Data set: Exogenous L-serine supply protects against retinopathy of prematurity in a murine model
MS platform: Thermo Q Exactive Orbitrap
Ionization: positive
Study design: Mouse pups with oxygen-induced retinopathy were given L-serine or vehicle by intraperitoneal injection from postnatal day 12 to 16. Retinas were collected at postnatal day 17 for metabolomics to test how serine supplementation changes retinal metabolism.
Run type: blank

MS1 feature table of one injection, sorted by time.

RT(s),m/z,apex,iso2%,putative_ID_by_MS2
202,98.072,8.2e5,-,
202,226.179,5.9e5,-,
202,101.071,5.7e5,-,
202,140.081,2.9e5,-,
202,112.087,2.8e5,-,
202,97.076,2.4e5,-,
202,244.190,2.2e5,-,
202,73.077,2.2e5,-,
202,122.071,1.9e5,-,
202,84.056,1.8e5,-,
202,137.082,1.8e5,-,
202,113.071,1.6e5,-,
202,87.056,1.5e5,-,
202,117.066,1.4e5,-,
202,147.010,1.2e5,-,
202,102.066,1.1e5,-,
202,127.086,1.1e5,-,
202,75.056,1.0e5,-,
202,128.082,9.8e4,-,
202,154.097,8.8e4,-,
202,136.087,8.5e4,-,
202,152.081,8.0e4,-,
202,151.097,7.9e4,-,
202,89.071,7.8e4,-,
202,141.077,6.9e4,-,
202,115.087,6.8e4,-,
202,116.082,6.1e4,-,
202,155.092,5.8e4,-,
202,156.076,5.8e4,-,
202,170.092,5.7e4,-,
202,123.066,5.5e4,-,
202,142.097,4.8e4,-,
204,193.143,7.0e5,-,
204,128.053,5.5e5,-,
204,117.091,1.8e5,-,
204,393.284,1.4e5,-,
204,376.258,1.3e5,-,
204,119.994,1.0e5,-,
204,167.106,7.4e4,-,
204,160.024,6.2e4,-,
204,240.994,5.8e4,-,
204,210.169,5.0e4,-,
205,229.049,2.9e5,-,
205,349.073,7.1e4,-,
206,144.982,5.9e6,-,
206,111.092,2.3e5,-,
206,237.910,1.8e5,-,
206,147.983,1.1e5,-,
206,324.844,5.1e4,-,
207,98.071,5.1e5,-,
207,124.087,4.5e5,-,
207,110.071,2.4e5,-,
207,112.087,2.4e5,-,
207,122.071,1.8e5,-,
207,97.076,1.8e5,-,
207,137.082,1.3e5,-,
207,140.081,1.3e5,-,
207,114.066,1.1e5,-,
207,126.066,1.0e5,-,
207,100.051,8.9e4,-,
207,85.040,7.9e4,-,
207,95.061,6.8e4,-,
207,128.082,6.7e4,-,
207,111.055,6.2e4,-,
207,154.097,6.1e4,-,
207,138.066,5.6e4,-,
207,99.067,5.6e4,-,
207,167.092,5.2e4,-,
207,156.076,4.9e4,-,
209,233.914,9.7e5,93,
209,146.081,7.9e4,-,
210,146.980,2.7e6,-,
210,145.985,2.4e5,-,
210,103.955,2.1e5,-,
210,266.104,9.1e4,-,
210,145.013,5.4e4,-,
214,130.086,1.9e5,-,
217,167.993,3.0e6,9,
217,156.138,4.7e5,-,
217,281.047,6.8e4,-,
218,223.949,7.1e5,38,
218,270.941,6.3e5,40,
218,396.900,1.8e5,48,
218,332.963,5.0e4,-,
222,136.021,1.6e5,-,
222,283.174,5.8e4,-,
223,192.122,7.8e5,-,
223,300.200,4.8e4,-,
224,114.091,1.1e6,-,
227,80.050,2.2e5,-,
228,181.025,3.4e5,-,
228,132.102,1.2e5,-,
232,192.159,1.0e5,-,
235,100.076,4.9e5,-,
235,298.096,6.3e4,-,
239,239.148,2.5e5,-,
243,103.955,1.7e5,-,
247,146.117,8.7e4,-,
250,109.076,1.3e5,-,
253,137.082,5.4e4,-,
256,195.122,4.8e5,-,
256,138.091,4.6e4,-,
258,320.042,5.2e4,52,
259,128.053,5.7e4,-,
264,211.097,7.3e4,-,
266,92.037,3.9e5,-,
272,86.060,1.1e5,-,
272,91.029,6.3e4,-,
278,206.138,1.3e5,-,
278,168.122,4.9e4,-,
279,123.055,1.4e6,1,C6H6N2O [M+H]+
281,151.096,4.5e5,-,
281,103.955,1.6e5,-,
281,89.060,7.4e4,-,
284,97.040,4.8e4,-,
285,98.071,2.5e5,-,
285,75.056,5.7e4,-,
285,109.076,5.1e4,-,
301,105.953,6.6e4,-,
313,79.022,1.1e5,-,
316,69.045,5.5e4,-,
316,75.056,5.2e4,-,
320,105.953,7.4e4,-,
324,103.955,1.7e5,-,
327,291.070,6.4e4,-,
329,103.955,1.7e5,-,
329,188.037,1.0e5,-,
332,223.949,1.5e6,43,
332,302.916,1.2e6,50,
332,88.022,1.8e5,-,
332,303.924,1.7e5,-,
332,271.952,1.5e5,39,
332,306.910,8.3e4,-,
332,305.922,6.6e4,-,
332,182.922,5.6e4,-,
332,227.943,4.8e4,-,
335,98.071,5.2e5,-,
335,110.071,3.2e5,-,
335,122.071,2.9e5,-,
335,97.076,2.5e5,-,
335,137.082,2.4e5,-,
335,112.087,2.4e5,-,
335,125.071,2.4e5,-,
335,140.081,1.8e5,-,
335,126.066,1.2e5,-,
335,136.087,1.2e5,-,
335,113.071,9.9e4,-,
335,114.066,9.7e4,-,
335,95.061,9.6e4,-,
335,152.081,9.3e4,-,
335,138.066,7.8e4,-,
335,154.097,7.4e4,-,
335,100.051,7.2e4,-,
335,123.066,6.9e4,-,
335,149.082,6.4e4,-,
335,128.082,6.0e4,-,
335,179.092,5.9e4,-,
335,167.092,5.8e4,-,
335,108.056,5.5e4,-,
335,153.077,5.3e4,-,
335,156.076,5.2e4,-,
335,163.097,5.2e4,-,
335,99.067,5.1e4,-,
337,106.086,6.2e4,-,
339,192.985,1.7e5,42,
339,239.980,1.2e5,-,
339,241.978,4.7e4,-,
340,148.096,2.7e5,-,
340,144.950,4.5e4,-,
344,103.955,1.7e5,-,
344,105.953,7.4e4,-,
348,130.086,3.9e5,-,
350,183.101,5.1e4,-,
354,134.081,6.5e4,-,
364,124.039,4.6e4,-,
366,268.103,1.8e5,-,
368,105.953,6.5e4,-,
369,121.039,7.0e5,-,
369,139.050,3.6e5,-,
369,93.045,6.0e4,-,
373,98.071,5.9e5,-,
373,101.071,3.9e5,-,
373,73.076,3.4e5,-,
373,75.056,1.9e5,-,
373,112.087,1.6e5,-,
373,140.081,1.6e5,-,
373,97.076,1.6e5,-,
373,84.056,1.3e5,-,
373,102.066,1.2e5,-,
373,117.066,1.1e5,-,
373,87.056,1.1e5,-,
373,113.071,1.0e5,-,
373,114.066,8.4e4,-,
373,137.082,8.0e4,-,
373,128.082,7.8e4,-,
373,111.055,7.3e4,-,
373,89.071,7.0e4,-,
373,126.066,6.8e4,-,
373,100.051,6.2e4,-,
373,115.087,5.1e4,-,
